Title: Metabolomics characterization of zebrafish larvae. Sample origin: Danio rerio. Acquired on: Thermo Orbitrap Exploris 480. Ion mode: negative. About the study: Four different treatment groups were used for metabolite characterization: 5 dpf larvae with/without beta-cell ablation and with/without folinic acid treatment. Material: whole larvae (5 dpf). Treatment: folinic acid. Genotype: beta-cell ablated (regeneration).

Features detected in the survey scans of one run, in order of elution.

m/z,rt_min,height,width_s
475.066,2.80,2.5e5,4
265.978,2.80,2.5e5,4
267.976,2.80,2.4e5,4
106.041,2.80,1.7e5,7
571.117,2.80,1.5e5,3
220.055,2.80,1.2e5,3
145.087,2.80,1.1e5,14
112.015,2.80,8.7e4,9
343.162,2.80,8.3e4,3
550.279,2.80,8.3e4,5
276.128,2.80,7.5e4,9
477.250,2.80,7.0e4,4
643.089,2.80,6.6e4,15
384.980,2.80,6.4e4,3
202.091,2.80,6.1e4,16
85.004,2.81,5.7e5,12
265.075,2.81,3.2e5,7
399.145,2.81,3.1e5,4
222.029,2.81,3.0e5,4
319.140,2.81,2.5e5,6
378.069,2.81,2.4e5,3
246.073,2.81,2.4e5,4
241.073,2.81,2.2e5,4
593.369,2.81,1.8e5,7
168.042,2.81,1.4e5,4
241.108,2.81,1.4e5,9
200.056,2.81,1.3e5,5
257.139,2.81,1.3e5,5
472.114,2.81,1.2e5,3
257.102,2.81,1.2e5,6
378.168,2.81,1.2e5,5
297.057,2.81,1.2e5,3
224.026,2.81,1.1e5,4
207.103,2.81,1.0e5,3
221.073,2.81,9.7e4,3
143.071,2.81,9.1e4,9
545.179,2.81,7.0e4,3
313.636,2.81,6.9e4,5
353.043,2.81,6.3e4,3
898.552,2.81,5.7e4,12
419.265,2.81,5.7e4,3
264.091,2.83,5.2e5,4
238.076,2.83,5.0e5,4
255.078,2.83,4.3e5,3
280.119,2.83,3.1e5,4
217.108,2.83,2.2e5,5
236.093,2.83,2.1e5,4
233.030,2.83,1.4e5,5
413.182,2.83,1.3e5,4
248.060,2.83,1.2e5,7
225.077,2.83,1.1e5,5
237.088,2.83,1.0e5,5
214.833,2.83,9.0e4,7
291.145,2.83,7.4e4,7
304.660,2.83,7.0e4,7
132.929,2.83,6.6e4,11
185.082,2.84,5.2e5,5
214.145,2.84,4.5e5,3
343.149,2.84,3.6e5,4
271.039,2.84,2.5e5,3
297.088,2.84,2.4e5,3
114.936,2.84,2.4e5,17
578.135,2.84,1.7e5,3
172.007,2.84,1.6e5,7
286.204,2.84,1.5e5,5
447.260,2.84,1.3e5,6
444.123,2.84,1.3e5,3
176.817,2.84,1.2e5,17
591.354,2.84,1.2e5,3
128.018,2.84,1.2e5,4
471.071,2.84,9.5e4,3
226.065,2.84,9.1e4,3
212.835,2.84,8.9e4,6
406.154,2.84,8.3e4,3
390.138,2.84,7.4e4,3
271.155,2.84,6.8e4,12
127.040,2.84,6.1e4,7
139.004,2.84,5.9e4,4
352.043,2.84,5.5e4,3
97.030,2.85,5.6e5,4
359.092,2.85,5.2e5,3
228.084,2.85,4.1e5,4
193.035,2.85,4.0e5,5
286.003,2.85,3.6e5,3
760.513,2.85,3.4e5,16
837.544,2.85,3.3e5,26
529.786,2.85,2.9e5,5
123.902,2.85,2.6e5,11
322.123,2.85,2.4e5,4
245.103,2.85,2.2e5,5
296.096,2.85,2.1e5,3
358.670,2.85,1.9e5,3
157.051,2.85,1.8e5,4
457.175,2.85,1.5e5,3
529.285,2.85,1.4e5,5
125.900,2.85,1.3e5,9
589.338,2.85,1.3e5,5
200.104,2.85,1.2e5,3
312.629,2.85,1.2e5,5
342.141,2.85,1.2e5,3
116.934,2.85,1.0e5,22
201.113,2.85,1.0e5,13
191.020,2.85,9.2e4,3
201.077,2.85,8.4e4,10
810.527,2.85,8.3e4,16
405.213,2.85,7.4e4,4
301.130,2.85,7.3e4,7
375.202,2.85,7.3e4,7
489.082,2.85,7.1e4,7
215.129,2.85,6.8e4,13
259.119,2.85,6.6e4,9
98.396,2.85,6.6e4,16
530.789,2.86,6.4e5,5
530.288,2.86,5.8e5,4
88.004,2.86,4.1e5,45
267.056,2.86,3.4e5,4
113.024,2.86,3.3e5,36
282.080,2.86,3.1e5,4
230.013,2.86,1.3e5,4
196.141,2.86,1.0e5,3
206.082,2.87,4.6e5,4
266.015,2.87,3.2e5,34
202.108,2.87,2.9e5,4
192.067,2.87,2.0e5,6
75.009,2.87,2.0e5,5
103.004,2.87,1.9e5,10
307.031,2.87,1.5e5,5
171.066,2.87,1.4e5,6
329.081,2.87,1.3e5,3
554.288,2.87,9.6e4,3
241.085,2.87,9.0e4,4
209.046,2.87,7.8e4,3
279.233,2.87,7.0e4,10
177.063,2.87,6.0e4,3
282.946,2.88,6.4e5,4
85.030,2.88,6.1e5,5
531.300,2.88,5.3e5,3
489.180,2.88,4.5e5,3
308.118,2.88,4.2e5,4
276.074,2.88,3.7e5,3
493.245,2.88,3.7e5,4
301.159,2.88,3.3e5,3
514.285,2.88,3.0e5,4
301.636,2.88,3.0e5,3
208.065,2.88,2.9e5,4
389.055,2.88,2.5e5,34
163.025,2.88,2.4e5,4
597.304,2.88,2.3e5,3
632.347,2.88,2.3e5,3
563.347,2.88,2.3e5,3
228.034,2.88,2.2e5,4
250.014,2.88,2.1e5,3
261.134,2.88,2.1e5,3
204.104,2.88,2.0e5,7
283.636,2.88,2.0e5,3
160.025,2.88,2.0e5,3
172.958,2.88,2.0e5,4
375.143,2.88,1.9e5,3
257.049,2.88,1.8e5,11
242.176,2.88,1.8e5,3
211.098,2.88,1.8e5,7
215.050,2.88,1.6e5,4
397.114,2.88,1.6e5,4
344.157,2.88,1.5e5,3
299.621,2.88,1.4e5,4
327.233,2.88,1.4e5,4
212.039,2.88,1.4e5,3
319.176,2.88,1.4e5,4
595.385,2.88,1.3e5,4
305.125,2.88,1.2e5,5
400.180,2.88,1.2e5,5
162.023,2.88,1.2e5,7
177.040,2.88,1.2e5,5
345.165,2.88,1.2e5,3
403.198,2.88,1.1e5,3
274.112,2.88,1.1e5,5
180.033,2.88,1.1e5,3
310.133,2.88,1.0e5,5
306.055,2.88,1.0e5,3
277.122,2.88,1.0e5,3
313.120,2.88,1.0e5,4
403.140,2.88,9.8e4,3
333.174,2.88,9.2e4,3
290.644,2.88,8.9e4,3
377.218,2.88,8.8e4,7
262.112,2.88,7.2e4,3
485.239,2.88,7.2e4,3
526.258,2.88,7.1e4,3
137.024,2.88,6.9e4,10
289.636,2.88,6.8e4,4
333.113,2.88,6.5e4,3
433.244,2.88,6.5e4,13
232.028,2.88,5.9e4,3
380.000,2.88,5.6e4,3
361.187,2.88,5.5e4,5
568.268,2.89,6.4e5,4
537.331,2.89,6.0e5,4
643.289,2.89,5.3e5,3
586.314,2.89,4.5e5,4
599.320,2.89,4.5e5,3
881.518,2.89,4.4e5,2
600.329,2.89,3.8e5,3
607.349,2.89,3.4e5,4
564.329,2.89,3.1e5,4
475.164,2.89,3.0e5,3
611.379,2.89,2.8e5,10
571.289,2.89,2.8e5,3
595.289,2.89,2.7e5,3
287.143,2.89,2.6e5,5
356.098,2.89,2.6e5,3
540.331,2.89,2.6e5,5
459.098,2.89,2.5e5,3
352.155,2.89,2.4e5,4
578.346,2.89,2.3e5,3
276.628,2.89,2.3e5,3
459.141,2.89,2.2e5,4
535.315,2.89,1.9e5,3
487.082,2.89,1.9e5,4
446.139,2.89,1.9e5,3
806.497,2.89,1.8e5,5
522.284,2.89,1.7e5,3
554.347,2.89,1.7e5,3
591.317,2.89,1.7e5,4
566.346,2.89,1.6e5,3
348.157,2.89,1.6e5,3
206.046,2.89,1.6e5,3
602.302,2.89,1.4e5,4
407.218,2.89,1.4e5,3
432.677,2.89,1.3e5,3
452.278,2.89,1.1e5,3
509.300,2.89,1.1e5,3
441.213,2.89,1.0e5,4
606.335,2.89,9.6e4,7
390.171,2.89,9.3e4,3
538.314,2.89,8.7e4,3
741.902,2.89,8.6e4,3
158.082,2.89,8.6e4,16
443.092,2.89,8.3e4,3
543.245,2.89,7.9e4,3
476.278,2.89,7.7e4,3
432.176,2.89,7.1e4,3
580.360,2.89,7.1e4,3
746.387,2.89,6.1e4,4
307.618,2.89,6.0e4,5
461.114,2.90,5.0e5,5
481.246,2.90,1.4e5,8
90.019,2.92,1.5e5,3
372.130,2.93,6.5e5,8
386.146,2.93,3.3e5,8
480.239,2.93,1.2e5,5
720.897,2.93,9.3e4,6
505.183,2.93,7.1e4,4
179.048,2.93,5.7e4,3
95.025,2.94,3.4e5,92
362.101,2.94,3.2e5,8
87.045,2.94,2.9e5,13
96.970,2.94,2.4e5,21
124.002,2.94,1.4e5,39
605.333,2.94,1.4e5,9
467.231,2.94,8.4e4,5
321.046,2.94,8.3e4,12
744.519,2.95,3.5e5,13
357.109,2.95,1.4e5,7
343.206,2.95,1.2e5,5
848.544,2.95,1.1e5,19
838.554,2.95,9.6e4,39
170.021,2.96,5.2e5,17
85.030,2.96,4.7e5,8
134.061,2.96,2.9e5,12
278.090,2.96,2.3e5,12
246.038,2.96,1.7e5,12
214.028,2.96,1.2e5,11
144.923,2.96,9.8e4,26
280.086,2.96,9.6e4,14
230.071,2.96,9.1e4,6
270.008,2.96,8.8e4,11
332.045,2.97,4.7e5,11
172.098,2.97,2.8e5,14
888.564,2.97,1.0e5,27
288.929,2.97,9.8e4,19
184.036,2.97,8.3e4,8
248.096,2.97,7.2e4,11
117.056,2.98,4.4e5,4
786.529,2.98,1.2e5,19
202.066,3.00,6.0e4,8
181.122,3.01,1.1e5,17
302.034,3.01,6.4e4,11
849.547,3.01,6.3e4,18
200.129,3.01,6.1e4,11
141.020,3.02,2.8e5,8
273.128,3.04,1.6e5,23
99.009,3.04,1.5e5,8
248.005,3.04,1.3e5,36
100.934,3.04,1.2e5,34
194.906,3.04,9.8e4,29
224.060,3.05,2.3e5,19
286.003,3.05,1.8e5,20
302.945,3.05,7.3e4,26
87.009,3.06,5.8e5,25
277.156,3.06,3.5e5,5
275.104,3.06,6.3e4,10
201.088,3.06,6.2e4,22
861.549,3.08,3.2e5,18
371.044,3.08,6.3e4,27
294.046,3.09,5.9e4,17
85.004,3.11,5.9e5,11
164.035,3.13,1.8e5,25
165.041,3.13,1.0e5,18
305.052,3.13,8.6e4,25
229.029,3.13,7.4e4,23
126.965,3.15,4.1e5,58
308.062,3.15,1.2e5,24
284.934,3.15,9.8e4,27
313.079,3.16,2.1e5,16
173.009,3.16,7.9e4,36
94.981,3.17,3.6e5,5
109.986,3.19,1.3e5,36
403.070,3.20,6.6e4,28
371.026,3.20,6.3e4,32
730.467,3.21,5.5e4,14
190.055,3.23,2.7e5,30
85.030,3.24,5.2e5,27
141.019,3.24,4.5e5,52
170.997,3.24,4.4e5,18
127.001,3.24,1.3e5,38
119.017,3.24,5.5e4,38
331.035,3.25,1.7e5,16
280.997,3.25,1.3e5,16
299.008,3.27,3.5e5,18
99.009,3.27,2.8e5,10
313.024,3.27,7.6e4,16
318.940,3.27,6.8e4,25
94.981,3.28,6.0e5,7
421.081,3.29,8.7e4,26
202.091,3.31,6.0e4,6
85.004,3.32,6.4e5,21
104.025,3.32,2.5e5,26
829.608,3.32,1.7e5,33
320.956,3.32,1.2e5,25
160.935,3.33,9.3e4,41
150.020,3.33,6.2e4,19
176.039,3.34,6.1e4,27
280.031,3.35,2.3e5,32
106.041,3.35,2.1e5,15
321.083,3.35,1.2e5,20
228.945,3.35,1.1e5,21
776.553,3.35,6.4e4,17
99.009,3.36,3.5e5,6
172.958,3.36,1.0e5,29
79.030,3.37,3.9e5,16
165.023,3.37,1.1e5,34
179.038,3.37,8.8e4,42
105.038,3.37,7.6e4,24
298.042,3.38,1.6e5,31
260.041,3.38,8.6e4,24
297.244,3.38,6.5e4,29
271.166,3.40,3.1e5,21
197.032,3.40,1.2e5,29
285.182,3.40,9.5e4,19
832.607,3.40,9.3e4,27
173.082,3.40,6.7e4,32
395.047,3.40,6.6e4,14
202.066,3.40,6.1e4,6
863.564,3.41,1.9e5,26
775.549,3.41,1.4e5,22
352.013,3.41,1.3e5,18
137.986,3.41,7.5e4,34
846.623,3.41,6.4e4,18
348.076,3.41,5.9e4,23
132.047,3.42,2.4e5,20
335.099,3.42,1.0e5,25
323.019,3.42,7.9e4,21
268.167,3.45,3.4e5,20
612.330,3.45,3.0e5,13
199.025,3.45,2.6e5,31
610.334,3.45,1.8e5,12
248.060,3.45,6.2e4,19
774.492,3.45,5.6e4,10
566.346,3.46,1.8e5,12
316.167,3.46,5.9e4,18
788.545,3.48,4.0e5,23
626.346,3.48,1.7e5,13
310.047,3.48,5.5e4,7
202.091,3.48,5.4e4,3
609.331,3.49,4.6e5,18
311.296,3.49,1.9e5,15
218.039,3.49,1.7e5,28
262.141,3.49,8.0e4,16
155.035,3.49,5.7e4,37
113.024,3.50,2.9e5,37
470.130,3.50,1.1e5,12
611.343,3.50,8.1e4,14
280.036,3.50,7.3e4,5
192.023,3.50,6.7e4,17
398.062,3.50,5.5e4,5
95.025,3.51,2.7e5,50
132.900,3.51,1.9e5,18
438.104,3.51,8.5e4,15
111.009,3.51,7.1e4,45
196.029,3.51,6.8e4,16
